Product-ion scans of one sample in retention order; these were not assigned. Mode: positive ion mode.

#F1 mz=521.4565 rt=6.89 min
mz, Relative intensity (%)
521.4567, 100
265.2720, 26
264.2692, 22
283.2820, 4
503.5029, 4
282.2789, 3
252.2678, 3
253.2699, 2
183.1741, 1
95.0877, 1

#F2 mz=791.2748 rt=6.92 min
mz, Relative intensity (%)
605.5504, 100
606.5574, 100
650.5099, 41
184.0725, 27
748.4881, 16
649.5151, 16
185.0755, 11
748.5075, 9
747.5046, 9
186.0816, 9

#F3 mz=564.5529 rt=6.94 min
mz, Relative intensity (%)
546.5237, 100
262.2530, 62
264.2688, 17
528.5123, 10
280.2627, 9
250.2530, 5

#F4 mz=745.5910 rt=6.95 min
mz, Relative intensity (%)
604.5380, 100
603.5337, 12
184.0736, 5

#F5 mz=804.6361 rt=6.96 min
mz, Relative intensity (%)
804.6291, 100
507.3696, 58
619.5673, 51
769.5966, 45
746.5988, 38
605.5510, 31
599.5013, 24
184.0732, 18
787.6108, 18
227.1283, 13

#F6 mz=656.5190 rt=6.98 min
mz, Relative intensity (%)
656.5266, 100
311.2590, 44
309.0443, 28
621.4211, 23
439.3059, 17
341.3103, 14
627.5325, 13
639.4873, 12
639.5089, 12
309.2365, 11

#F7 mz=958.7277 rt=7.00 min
mz, Relative intensity (%)
958.7324, 100
631.4909, 42
923.6952, 30
659.4515, 27
293.2109, 16
941.6951, 8
184.0735, 3
905.6813, 3
613.4801, 2
275.2024, 2

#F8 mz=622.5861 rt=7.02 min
mz, Relative intensity (%)
379.2839, 100
325.2376, 77
545.4559, 61
605.4834, 16
263.2359, 10
209.1909, 6
587.4776, 6
245.2245, 6
622.5931, 5

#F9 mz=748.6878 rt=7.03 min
mz, Relative intensity (%)
184.0737, 100
185.0765, 30
186.0781, 12
607.5491, 5
746.2397, 5

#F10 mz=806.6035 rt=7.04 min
mz, Relative intensity (%)
806.5941, 100
184.0734, 19
665.5483, 11
630.5477, 5
763.4574, 4
748.6079, 3
621.5791, 2
575.5096, 1
788.6306, 1
343.1965, 1

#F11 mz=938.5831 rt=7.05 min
mz, Relative intensity (%)
938.5836, 100
603.5325, 59
744.5563, 41
744.5881, 33
195.0383, 13
744.5167, 7
184.0752, 6
746.6082, 4
554.3790, 3

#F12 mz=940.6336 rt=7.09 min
mz, Relative intensity (%)
746.6003, 100
905.6933, 15
184.0735, 13
643.4497, 11
923.6985, 11
613.4763, 7
629.4771, 6

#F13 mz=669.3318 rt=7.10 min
mz, Relative intensity (%)
264.2705, 100
669.3333, 52
252.2696, 22
282.2798, 9
270.2763, 7

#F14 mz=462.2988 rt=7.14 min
mz, Relative intensity (%)
462.2959, 100
341.0229, 18
427.3572, 11
445.1207, 3

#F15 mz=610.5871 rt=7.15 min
mz, Relative intensity (%)
575.4940, 100
338.2779, 35
312.2623, 30
339.2802, 24
593.5026, 22
337.2738, 20
313.2641, 18
311.2581, 17
610.5884, 11

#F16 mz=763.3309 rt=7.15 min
mz, Relative intensity (%)
184.0739, 100
185.0764, 12

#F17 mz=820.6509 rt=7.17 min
mz, Relative intensity (%)
762.6003, 100
184.0739, 53
679.5649, 16

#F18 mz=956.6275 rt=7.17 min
mz, Relative intensity (%)
762.5996, 100
956.6281, 23
184.0737, 11

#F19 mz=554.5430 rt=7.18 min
mz, Relative intensity (%)
536.5314, 100
265.2738, 43
264.2685, 22
266.2767, 20
554.5380, 15
518.5194, 11
253.2709, 4
252.2689, 4
283.2853, 4

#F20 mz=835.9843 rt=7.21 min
mz, Relative intensity (%)
184.0738, 100
788.6152, 93
466.2774, 22
225.0995, 22
125.0001, 19
524.3675, 13
184.8564, 9
611.5350, 6
506.3514, 6
605.5640, 5

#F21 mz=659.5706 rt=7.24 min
mz, Relative intensity (%)
338.2776, 100
337.2737, 94
642.5161, 70
624.5042, 39
362.2781, 18
287.2374, 13
361.2748, 12
288.2407, 11
269.2262, 10
270.2289, 8

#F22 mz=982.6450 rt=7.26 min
mz, Relative intensity (%)
788.6164, 100
982.6436, 17
184.0740, 13

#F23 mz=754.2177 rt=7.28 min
mz, Relative intensity (%)
361.2739, 100
362.2776, 94
392.2932, 73
393.2962, 49
612.5422, 40
294.3148, 20
752.5541, 20
307.3013, 10
203.1803, 9
613.5486, 8

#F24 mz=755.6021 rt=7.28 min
mz, Relative intensity (%)
614.5524, 100
363.2797, 93
362.2773, 88
393.2954, 56
394.2982, 55
364.2825, 47
361.2739, 40
392.2913, 29
395.3012, 22
613.5469, 15

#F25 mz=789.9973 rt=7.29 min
mz, Relative intensity (%)
184.0741, 100
185.0766, 18
125.0005, 5
787.1112, 5

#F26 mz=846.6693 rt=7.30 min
mz, Relative intensity (%)
788.6158, 100
184.0740, 27
705.5709, 5
828.6636, 5
601.5169, 5

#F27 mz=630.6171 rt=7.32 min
mz, Relative intensity (%)
630.6150, 100
264.2692, 39
612.6067, 20
612.5233, 8
612.5536, 7
282.2809, 7
252.2715, 7
331.2638, 5
294.2191, 3
342.3093, 2

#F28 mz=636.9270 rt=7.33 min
mz, Relative intensity (%)
601.5085, 100
619.5187, 54
338.2773, 35
339.2807, 25
337.2731, 19

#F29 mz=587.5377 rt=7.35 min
mz, Relative intensity (%)
587.5409, 100
307.2957, 14
569.4662, 3
569.5556, 2
552.5059, 2
305.2880, 2
93.0730, 2
137.1319, 2
285.2416, 2
121.1026, 2

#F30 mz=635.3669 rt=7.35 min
mz, Relative intensity (%)
600.5068, 100
618.5167, 39
337.2747, 21
338.2778, 20
599.5026, 14
617.5139, 5

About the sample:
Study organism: Homo sapiens/Rattus norvegicus
Sample: method: QTOF positive mode
Title: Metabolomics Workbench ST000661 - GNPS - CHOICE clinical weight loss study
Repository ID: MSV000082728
